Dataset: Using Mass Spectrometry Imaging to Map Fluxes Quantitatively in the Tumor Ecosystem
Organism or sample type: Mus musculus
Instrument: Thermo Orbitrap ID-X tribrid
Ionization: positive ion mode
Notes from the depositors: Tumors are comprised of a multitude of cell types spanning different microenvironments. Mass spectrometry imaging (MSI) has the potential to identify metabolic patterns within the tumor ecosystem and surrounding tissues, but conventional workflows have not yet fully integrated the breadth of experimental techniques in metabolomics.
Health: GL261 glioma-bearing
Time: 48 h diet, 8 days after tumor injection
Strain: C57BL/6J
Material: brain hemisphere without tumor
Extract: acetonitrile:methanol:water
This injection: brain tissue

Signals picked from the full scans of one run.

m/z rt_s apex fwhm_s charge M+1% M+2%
266.075 280 9.2e4 11 1 9 -
144.081 280 8.3e4 13 1 8 -
112.049 282 4.4e5 10 1 3 1
118.065 282 1.3e5 13 1 8 4
268.104 284 6.0e5 8 1 9 -
136.062 284 2.0e5 8 - - -
171.113 284 1.5e5 36 - - -
118.086 288 1.8e5 8 1 10 7
79.042 288 1.6e5 8 - - -
104.071 288 1.5e5 13 1 4 -
91.029 288 1.3e5 27 - - -
102.128 288 7.2e4 36 - - -
92.037 290 5.9e5 10 - - -
166.072 290 1.8e5 8 1 5 -
72.081 292 4.2e5 6 1 6 -
144.982 292 2.9e5 23 1 4 -
72.080 292 1.3e5 6 1 5 -
130.086 294 1.5e5 13 - - -
116.070 294 8.7e4 6 - - -
118.086 295 1.3e6 12 1 5 -
212.092 299 9.0e4 23 - - -
116.070 301 4.7e6 8 1 0 1
116.069 301 1.3e6 6 1 5 2
70.065 303 8.9e5 13 1 3 -
117.073 303 3.9e5 8 1 1 -
144.982 303 2.9e5 10 - - -
70.065 303 2.3e5 15 1 11 -
70.065 305 8.5e5 8 1 3 -
79.042 305 1.5e5 34 1 5 -
91.029 305 1.2e5 27 - - -
81.045 305 1.2e5 30 - - -
117.074 307 3.5e5 15 1 2 -
247.058 309 2.3e5 11 1 6 -
98.984 309 9.4e4 11 - - -
170.091 311 1.8e5 10 1 18 -
146.980 311 1.6e5 44 - - -
275.135 311 7.5e4 11 1 13 -
284.099 313 4.9e5 11 1 9 -
231.170 313 2.2e5 10 1 9 -
276.144 313 1.9e5 10 1 10 -
146.081 313 1.3e5 10 1 5 -
306.081 313 1.0e5 11 1 10 -
212.092 313 8.5e4 19 - - -
170.092 315 6.3e5 8 1 5 -
163.113 320 5.2e5 8 - - -
189.123 320 7.7e4 8 - - -
160.132 322 1.0e6 11 1 7 3
162.108 322 3.6e5 8 - - -
162.112 324 4.6e7 11 1 8 1
162.110 324 8.8e6 11 1 8 3
182.081 324 1.9e6 15 1 7 1
165.054 324 5.7e5 15 1 9 -
91.054 324 3.9e5 9 1 3 -
182.079 324 3.6e5 13 - - -
102.091 324 1.8e5 11 - - -
119.049 324 1.7e5 15 1 11 -
91.053 324 8.0e4 11 - - -
165.053 324 7.8e4 15 - - -
160.133 326 4.8e6 9 1 8 1
349.118 326 8.8e5 13 1 11 5
136.076 326 6.5e5 15 1 7 -
146.116 326 3.6e5 7 1 8 -
123.044 326 1.8e5 15 1 7 -
183.084 326 1.6e5 11 1 11 -
118.065 326 1.4e5 15 1 7 -
103.039 326 1.3e5 13 - - -
173.478 326 1.2e5 13 - - -
147.044 326 1.2e5 13 1 12 -
95.049 326 1.0e5 13 - - -
146.118 328 3.7e6 7 1 6 -
144.982 328 6.9e5 22 - - -
491.187 328 1.5e5 9 1 20 -
160.131 328 1.4e5 13 - - -
136.074 328 8.6e4 15 - - -
161.092 328 7.6e4 9 - - -
248.113 328 7.5e4 11 1 17 -
146.116 330 5.7e5 11 1 5 -
274.092 330 5.3e5 13 1 10 -
310.113 330 3.6e5 14 1 12 -
292.103 330 2.4e5 13 1 11 -
144.980 330 1.0e5 20 - - -
102.128 331 1.3e5 45 1 6 -
212.092 331 1.1e5 9 - - -
144.982 333 9.4e5 11 1 4 44
332.095 333 4.5e5 11 1 10 -
104.071 333 3.1e5 11 - - -
121.966 333 1.5e5 16 - - -
233.915 333 8.8e4 14 1 8 87
322.107 333 8.0e4 9 1 13 -
92.037 335 5.4e5 24 - - -
171.113 335 1.7e5 39 1 8 -
91.029 335 1.1e5 14 - - -
212.092 337 1.5e5 11 - - -
104.071 338 2.6e5 21 - - -
122.096 340 9.7e4 64 - - -
234.077 340 7.9e4 20 - - -
175.108 340 7.4e4 9 - - -
290.135 342 1.4e5 9 1 10 -
265.085 342 1.3e5 9 1 9 5
79.042 348 1.3e5 31 - - -
81.045 348 1.2e5 38 - - -
102.128 350 1.7e5 20 - - -
263.074 350 1.3e5 13 1 9 -
385.129 352 5.4e5 11 1 13 4
188.103 352 7.3e4 10 - - -
233.113 354 4.7e5 9 1 6 -
92.037 355 5.0e5 55 - - -
126.020 359 1.8e6 7 1 10 -
120.066 359 1.8e6 9 1 3 -
212.095 359 1.3e6 13 1 5 4
348.063 359 9.7e5 7 1 29 -
559.158 359 7.1e5 9 1 16 -
102.055 359 4.4e5 11 1 3 -
426.048 359 3.4e5 9 1 11 -
74.060 359 3.1e5 7 - - -
348.060 359 2.9e5 9 1 14 -
120.064 359 2.8e5 9 - - -
126.019 359 2.4e5 7 - - -
251.032 359 8.3e4 11 - - -
102.054 359 7.1e4 11 - - -
348.070 361 1.3e7 10 1 11 1
136.062 361 3.0e5 9 - - -
251.037 363 1.8e6 10 - - -
723.115 363 2.8e5 10 1 25 15
473.085 363 1.3e5 10 - - -
695.134 363 1.1e5 10 - - -
258.110 364 3.0e7 9 1 9 1
258.106 364 4.2e6 9 1 9 7
104.107 364 1.1e6 9 - - -
501.066 364 7.9e5 9 1 11 16
626.081 364 4.0e5 9 1 13 19
108.011 364 3.6e5 12 - - -
376.051 364 3.6e5 10 1 10 17
598.100 364 3.4e5 10 1 14 -
104.106 364 3.2e5 7 - - -
251.033 364 2.5e5 7 - - -
253.032 364 1.5e5 10 - - -
848.129 364 1.4e5 7 1 25 -
362.084 364 1.4e5 12 - - -
184.073 364 1.1e5 9 - - -
605.174 364 8.3e4 10 - - -
751.096 364 8.2e4 10 - - -
108.010 364 8.1e4 9 - - -
126.021 366 4.0e6 16 1 7 19
258.104 366 7.3e5 9 1 24 -
127.021 366 1.1e5 12 - - -
90.054 368 8.3e5 7 1 10 -
134.081 368 2.9e5 7 - - -
261.144 368 1.2e5 10 - - -
284.107 368 8.3e4 10 - - -
633.154 368 7.9e4 7 - - -
133.074 369 1.3e6 7 1 7 -
479.140 369 1.3e5 9 - - -
90.055 371 7.8e6 9 1 2 -
90.054 371 1.6e6 9 1 11 -
389.180 371 4.9e5 10 1 18 -
173.477 371 2.8e5 12 - - -
132.084 371 1.5e5 14 - - -
132.067 371 1.2e5 17 - - -
132.077 373 1.5e8 10 1 5 -
132.075 373 2.3e7 10 1 5 3
173.478 373 2.8e5 14 - - -
519.231 373 2.3e5 9 - - -
308.084 373 1.8e5 15 1 34 -
87.055 373 1.2e5 12 - - -
115.050 373 8.4e4 10 - - -
308.091 375 5.3e6 12 1 9 4
132.074 375 2.8e6 10 1 7 21
263.146 375 2.4e6 10 1 8 -
114.066 375 1.4e6 14 1 4 -
132.073 375 1.2e6 12 1 17 8
148.059 375 4.7e5 17 - - -
525.285 375 3.2e5 7 - - -
701.300 375 1.9e5 7 - - -
114.065 375 1.9e5 14 - - -
439.161 375 1.6e5 10 - - -
179.048 375 1.3e5 15 - - -
148.060 376 3.1e6 9 - - -
130.050 376 9.3e5 9 - - -
129.066 376 3.0e5 9 - - -
133.072 376 2.1e5 17 - - -
102.054 376 1.9e5 16 - - -
132.070 376 1.9e5 14 - - -
615.175 376 1.5e5 9 - - -
795.186 376 1.4e5 9 - - -
132.065 376 1.0e5 14 - - -
132.087 376 9.4e4 15 - - -
87.055 376 8.9e4 7 - - -
664.117 380 1.2e6 10 1 22 6
130.048 380 4.4e5 7 - - -
83.060 380 7.4e4 7 - - -
148.060 381 1.3e7 5 1 4 1
84.044 381 2.1e6 7 1 4 -
129.066 381 9.6e5 7 - - -
330.073 381 1.0e5 19 - - -
217.130 383 1.7e5 9 - - -
83.060 383 9.7e4 5 - - -
122.096 383 8.1e4 17 - - -
131.053 385 5.5e5 7 - - -
282.120 385 1.5e5 14 - - -
146.092 385 8.8e4 5 - - -
147.076 387 2.0e7 5 1 6 -
84.044 387 4.6e6 10 1 2 -
84.044 387 9.6e5 7 1 9 -
255.145 387 1.0e5 9 - - -
148.073 387 8.6e4 9 - - -
130.050 388 2.3e7 9 1 6 -
169.058 388 1.5e5 9 - - -
146.093 390 2.3e5 7 - - -
293.146 390 2.2e5 9 - - -
147.074 392 4.8e6 5 1 4 2
130.048 392 4.7e6 9 1 5 2
86.060 392 2.4e6 5 1 3 -
148.080 392 1.3e6 7 1 6 -
87.043 392 1.2e6 7 - - -
86.059 392 8.4e5 7 1 10 -
134.044 392 5.9e5 5 1 6 -
134.044 392 1.2e5 9 - - -
101.070 392 1.1e5 10 - - -
184.073 394 8.8e6 7 1 4 1
86.060 394 3.9e6 5 1 6 -
184.071 394 1.5e6 10 1 8 4
176.055 394 3.8e5 8 1 8 -
158.045 394 2.9e5 8 - - -
88.039 395 4.2e5 10 1 4 -
79.042 395 2.0e5 19 - - -
184.068 395 1.1e5 9 1 20 -
88.039 395 9.1e4 14 - - -
104.071 397 1.6e7 10 1 5 -
87.044 397 9.6e6 7 1 4 -
87.043 397 2.2e6 7 1 4 1
69.033 397 9.4e5 7 1 3 -
367.139 397 2.9e5 9 1 10 -
69.033 397 2.3e5 7 1 12 -
116.034 397 1.0e5 14 - - -
68.049 397 8.7e4 10 - - -
80.049 397 7.1e4 19 - - -
134.045 399 1.1e6 10 1 3 -
206.055 399 8.1e4 14 - - -
104.069 400 3.7e6 7 1 4 1
86.059 400 1.7e5 11 - - -
130.050 402 7.5e5 9 - - -
105.074 402 6.5e5 9 - - -
176.103 402 1.6e5 10 - - -
92.037 404 4.4e5 9 1 5 -
69.033 404 4.0e5 7 - - -
98.984 404 3.1e5 7 - - -
768.122 404 1.8e5 7 1 23 -
173.021 404 1.4e5 9 - - -
184.073 407 6.3e6 9 - - -
106.050 407 6.6e5 11 1 2 -
118.061 407 4.5e5 7 1 3 -
212.095 409 9.7e5 14 1 6 3
106.050 409 7.5e5 7 1 2 -
216.063 409 7.4e5 9 1 4 -
262.051 409 3.9e5 13 1 4 2
198.053 409 1.7e5 5 - - -
106.049 409 1.5e5 7 1 9 -
212.092 409 1.2e5 7 1 9 24
258.110 409 1.1e5 20 1 7 -
325.043 409 1.1e5 9 1 9 -
227.110 409 9.7e4 5 1 12 -
238.045 409 9.2e4 11 - - -
431.119 409 9.0e4 7 1 18 -
132.077 411 3.2e6 11 - - -
130.050 411 1.2e6 13 1 4 1
147.076 411 1.2e6 9 1 4 -
132.075 411 4.7e5 13 - - -
92.037 411 4.0e5 28 - - -
276.119 411 3.9e5 11 1 10 -
102.128 411 2.4e5 33 1 6 -
148.060 411 1.6e5 11 - - -
90.055 411 1.2e5 9 - - -
81.045 411 7.9e4 27 - - -
227.114 413 1.2e6 9 1 8 -
489.115 413 3.2e5 11 1 13 4
88.112 413 8.6e4 11 - - -
210.087 413 8.2e4 9 - - -
176.102 415 1.8e5 5 1 7 -
144.982 415 8.0e4 18 - - -
560.079 417 7.7e5 11 1 14 3
159.076 418 2.2e5 9 1 4 -
157.011 418 9.3e4 7 - - -
608.089 420 2.8e5 9 1 17 6
277.139 420 9.2e4 9 - - -
156.076 422 1.6e5 9 1 10 -
349.054 424 4.6e5 11 1 9 2
88.112 426 1.3e5 13 1 5 -
156.077 428 3.7e5 9 1 4 -
241.129 428 1.6e5 11 1 8 -
110.071 428 1.6e5 11 - - -
142.026 430 1.1e6 7 1 2 1
283.045 430 1.9e5 9 1 4 -
144.982 430 1.3e5 13 1 4 40
428.037 431 1.9e6 9 1 10 2
232.129 431 3.0e5 9 1 9 -
142.025 431 1.5e5 11 1 12 4
569.056 431 1.4e5 9 1 14 -
79.042 431 1.1e5 20 - - -
212.092 431 7.8e4 11 - - -
88.112 439 1.4e5 44 - - -
92.036 439 1.1e5 13 - - -
79.042 439 1.0e5 11 - - -
203.052 439 8.0e4 7 1 13 -
184.073 441 1.4e6 11 - - -
146.118 441 6.2e5 9 1 6 -
104.071 441 1.2e5 17 - - -
148.060 441 9.9e4 15 1 4 -
198.097 441 8.1e4 7 - - -
233.113 442 1.8e5 11 1 8 -
146.116 442 1.1e5 17 - - -
338.076 442 8.7e4 9 1 12 -
203.053 444 1.8e5 7 1 6 -
437.134 444 9.2e4 9 1 15 -
283.019 444 7.0e4 9 1 7 -
102.128 446 2.4e5 39 - - -
447.068 448 2.0e5 9 1 10 -
324.059 448 1.6e5 11 1 8 -
122.096 452 9.9e4 64 1 8 -
399.145 454 8.6e4 13 1 19 -
233.150 458 6.7e5 12 1 9 -
102.128 460 2.6e5 10 - - -
405.010 460 2.2e5 10 1 8 2
584.089 460 1.0e5 10 1 18 -
212.092 461 7.4e4 25 - - -
364.058 463 1.0e5 10 1 21 -
364.065 465 1.2e6 12 1 10 1
156.077 465 3.1e5 12 1 5 -
152.057 465 2.6e5 10 1 4 -
386.047 465 1.7e5 12 1 10 -
92.037 467 3.5e5 29 1 4 -
81.045 467 8.2e4 35 - - -
110.071 469 1.8e5 46 1 3 -
92.036 469 8.5e4 14 - - -
156.077 471 3.8e5 14 1 5 -
261.037 473 7.3e4 12 1 6 -
277.103 475 3.6e5 10 1 10 -
508.003 477 5.2e5 10 1 11 3
529.985 479 7.4e4 10 1 10 -
102.128 481 2.6e5 35 - - -
130.050 481 1.0e5 16 - - -
122.096 481 1.0e5 35 - - -
79.042 481 8.8e4 15 - - -
148.059 481 8.6e4 13 - - -
184.073 485 1.2e5 17 - - -
305.098 487 7.6e5 10 1 10 1
327.080 487 6.6e5 12 1 13 -
631.171 487 3.1e5 8 1 23 5
130.050 487 1.4e5 10 - - -
343.054 487 1.1e5 12 1 12 7
148.060 488 6.0e5 12 - - -
319.064 488 7.7e4 8 1 10 -
613.159 490 2.6e5 10 1 22 6
151.075 490 1.1e5 10 1 6 -
176.971 492 5.9e5 6 - - -
198.953 492 9.3e4 8 - - -
176.970 492 8.1e4 61 - - -
158.961 498 2.2e5 8 - - -
144.982 498 8.4e4 27 - - -
176.971 500 2.5e6 8 1 1 1
88.112 502 1.4e5 44 1 4 -
528.899 502 1.4e5 35 - - -
193.998 502 9.2e4 46 - - -
122.096 502 9.0e4 19 - - -
79.042 502 8.7e4 25 - - -
81.045 502 7.4e4 15 - - -
352.935 504 9.8e5 44 1 2 2
352.928 506 9.8e4 15 - - -
158.961 511 2.0e5 17 - - -
444.032 513 2.7e5 12 1 10 -
92.036 517 8.4e4 36 - - -
198.953 521 1.3e5 65 - - -
79.042 521 7.9e4 63 - - -
81.045 523 7.6e4 15 1 4 -
92.037 529 2.8e5 14 1 4 -
322.993 531 9.4e4 10 - - -
122.096 533 8.8e4 25 - - -
104.106 535 1.8e5 8 - - -
104.106 537 1.1e6 8 - - -
156.077 537 7.0e4 71 - - -
104.107 538 5.3e6 6 - - -
464.082 538 2.8e5 12 1 14 3
92.037 544 2.4e5 13 - - -
104.107 546 1.7e7 11 1 0 -
105.110 546 1.2e6 13 1 2 -
105.109 548 3.0e5 11 1 7 -
158.961 552 9.7e4 9 - - -
176.971 554 1.3e6 6 - - -
176.971 559 1.4e6 8 - - -
158.961 561 1.2e5 14 - - -
176.971 567 1.4e6 16 - - -
176.969 573 2.4e5 16 1 4 5
92.037 577 2.4e5 43 1 4 -
122.096 577 9.0e4 23 - - -
158.961 579 1.2e5 27 - - -
144.982 586 8.4e4 12 - - -
322.077 592 9.0e4 12 1 11 -
189.160 594 3.3e5 14 1 8 -
158.961 596 1.2e5 20 - - -
158.961 602 1.2e5 10 - - -
